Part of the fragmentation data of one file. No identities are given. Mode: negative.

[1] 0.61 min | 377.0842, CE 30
m/z	rel_int
377.084	999
341.108	808
215.030	318
96.860	507

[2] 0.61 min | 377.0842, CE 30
m/z	rel_int
377.085	953
341.108	999

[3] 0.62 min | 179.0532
m/z	rel_int
179.053	999
146.043	195

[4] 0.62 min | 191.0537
m/z	rel_int
191.054	999
165.038	132
135.027	28

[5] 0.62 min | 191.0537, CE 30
m/z	rel_int
191.053	999
173.042	14
173.006	10
129.016	18
127.037	26
111.042	14
111.006	398
96.863	14
93.032	32
87.006	152
85.027	203
71.011	10
59.012	14
57.032	16

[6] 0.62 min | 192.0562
m/z	rel_int
192.056	500
165.038	999
135.027	208

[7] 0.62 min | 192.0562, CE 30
m/z	rel_int
192.057	999
174.045	25
130.019	47
128.040	21
112.009	739
111.006	198
96.860	57
94.035	29
88.009	163
87.006	173
86.030	175
85.027	121

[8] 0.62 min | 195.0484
m/z	rel_int
195.048	112
192.056	66
191.054	999
165.038	132
135.027	28

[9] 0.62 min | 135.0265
m/z	rel_int
135.027	999
131.032	35

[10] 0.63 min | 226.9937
m/z	rel_int
226.994	217
180.056	49
179.053	999

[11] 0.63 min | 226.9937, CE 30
m/z	rel_int
226.994	129
173.006	236
142.996	129
129.016	220
112.985	999
111.006	493
99.006	692
96.862	140
85.027	173
83.011	130
71.012	232
57.032	151

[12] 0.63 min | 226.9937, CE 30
m/z	rel_int
112.985	999
111.006	579
99.006	746
96.861	368

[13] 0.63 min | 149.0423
m/z	rel_int
134.014	31
133.012	999

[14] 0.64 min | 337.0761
m/z	rel_int
337.076	999

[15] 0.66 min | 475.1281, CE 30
m/z	rel_int
133.011	999
115.001	211
96.860	58

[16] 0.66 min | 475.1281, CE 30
m/z	rel_int
133.011	999
115.001	389

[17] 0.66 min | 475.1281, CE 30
m/z	rel_int
133.012	999

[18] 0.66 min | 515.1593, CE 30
m/z	rel_int
341.107	945
96.858	999

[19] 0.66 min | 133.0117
m/z	rel_int
133.012	999
129.016	8

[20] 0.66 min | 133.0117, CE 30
m/z	rel_int
133.011	181
115.001	999
89.022	88
72.991	128
71.011	717

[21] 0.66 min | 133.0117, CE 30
m/z	rel_int
133.011	159
115.001	999
89.022	71
72.990	122
71.011	652

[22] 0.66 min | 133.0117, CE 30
m/z	rel_int
133.011	198
115.001	999
89.022	88
72.991	145
71.012	815

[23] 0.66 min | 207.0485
m/z	rel_int
134.014	31
133.012	999

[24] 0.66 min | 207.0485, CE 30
m/z	rel_int
135.027	307
129.016	289
117.016	999
96.860	634
59.012	411

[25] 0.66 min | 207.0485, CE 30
m/z	rel_int
117.017	660
96.860	999
72.794	444
59.012	627

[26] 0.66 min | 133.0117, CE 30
m/z	rel_int
133.011	169
115.001	999
89.022	72
72.991	97
71.011	726

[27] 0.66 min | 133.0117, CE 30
m/z	rel_int
133.011	127
115.001	999
96.862	102
72.991	145
71.011	660

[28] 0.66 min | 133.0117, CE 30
m/z	rel_int
133.011	148
115.918	167
115.001	999
72.991	163
71.011	844

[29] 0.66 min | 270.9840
m/z	rel_int
134.014	31
133.012	999

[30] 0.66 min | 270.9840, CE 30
m/z	rel_int
173.007	160
142.996	487
96.967	999
78.957	124

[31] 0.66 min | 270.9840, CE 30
m/z	rel_int
142.996	620
96.967	999

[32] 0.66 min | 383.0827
m/z	rel_int
383.083	999
380.086	13
379.082	94
378.088	32
377.084	346
290.034	16
289.031	225
270.984	74
228.991	38
226.994	135
207.049	55
180.056	31
179.053	621
149.042	77

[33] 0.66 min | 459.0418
m/z	rel_int
134.014	31
133.012	999

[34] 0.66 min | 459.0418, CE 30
m/z	rel_int
116.925	999
96.861	98

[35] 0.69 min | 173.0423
m/z	rel_int
173.042	61
134.014	31
133.012	999

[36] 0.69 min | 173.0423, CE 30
m/z	rel_int
173.042	128
142.996	524
137.022	306
124.985	110
112.985	252
111.042	433
111.006	137
99.042	185
99.006	348
93.032	999
85.027	131
83.048	217
73.027	439
71.012	542

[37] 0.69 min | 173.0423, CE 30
m/z	rel_int
173.043	91
142.996	854
137.022	166
129.016	200
124.985	161
112.985	499
111.042	245
111.006	488
99.006	406
93.032	514
85.027	999
83.048	120
73.027	245
71.011	717

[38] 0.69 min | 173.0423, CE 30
m/z	rel_int
142.996	591
137.021	115
129.016	181
124.985	119
112.985	398
111.042	181
111.006	263
99.042	70
99.006	260
93.032	401
85.027	999
83.048	61
73.027	192
71.011	438

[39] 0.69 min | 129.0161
m/z	rel_int
129.016	999

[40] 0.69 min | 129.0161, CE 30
m/z	rel_int
67.016	999

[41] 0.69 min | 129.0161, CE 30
m/z	rel_int
85.027	641
67.016	999

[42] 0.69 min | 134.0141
m/z	rel_int
134.014	999
129.016	258

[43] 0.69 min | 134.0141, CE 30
m/z	rel_int
134.015	173
116.004	999
96.862	37
73.994	59
72.991	71
72.015	443
71.012	160

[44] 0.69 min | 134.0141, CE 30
m/z	rel_int
134.015	190
116.004	999
96.863	87
90.025	65
72.991	70
72.015	433
71.012	143

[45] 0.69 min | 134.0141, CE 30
m/z	rel_int
134.015	204
116.004	999
96.858	212
72.015	436
71.012	274

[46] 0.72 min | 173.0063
m/z	rel_int
173.006	43
142.996	41
134.014	31
133.012	999

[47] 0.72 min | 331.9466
m/z	rel_int
331.947	339
220.016	74
219.013	999

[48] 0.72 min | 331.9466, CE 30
m/z	rel_int
115.918	999
99.923	776

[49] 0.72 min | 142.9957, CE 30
m/z	rel_int
142.995	999
96.860	553

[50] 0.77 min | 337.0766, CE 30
m/z	rel_int
337.075	999
96.860	237

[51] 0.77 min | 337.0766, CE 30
m/z	rel_int
337.075	999
96.863	307

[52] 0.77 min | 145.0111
m/z	rel_int
145.011	999
141.017	36
137.022	80
135.026	176
133.025	46
133.022	123
131.032	44

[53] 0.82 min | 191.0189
m/z	rel_int
191.019	999

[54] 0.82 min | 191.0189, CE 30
m/z	rel_int
191.018	93
173.043	22
129.016	40
127.036	37
111.006	999
102.946	24
93.032	38
87.006	352
85.027	339
57.033	29

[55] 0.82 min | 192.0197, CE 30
m/z	rel_int
192.021	106
130.020	45
128.041	33
112.009	999
111.006	192
94.035	49
88.009	160
87.006	206
86.030	229
85.027	184

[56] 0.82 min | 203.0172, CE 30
m/z	rel_int
203.017	396
141.016	809
97.027	999
96.861	111
72.991	132
69.032	203

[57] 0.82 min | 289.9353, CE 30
m/z	rel_int
199.938	626
161.959	585
103.917	999

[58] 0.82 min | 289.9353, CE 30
m/z	rel_int
161.959	761
103.918	999

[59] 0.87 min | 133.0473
m/z	rel_int
133.047	999

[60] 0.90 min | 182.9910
m/z	rel_int
182.991	999
143.999	10
142.996	261
139.001	90
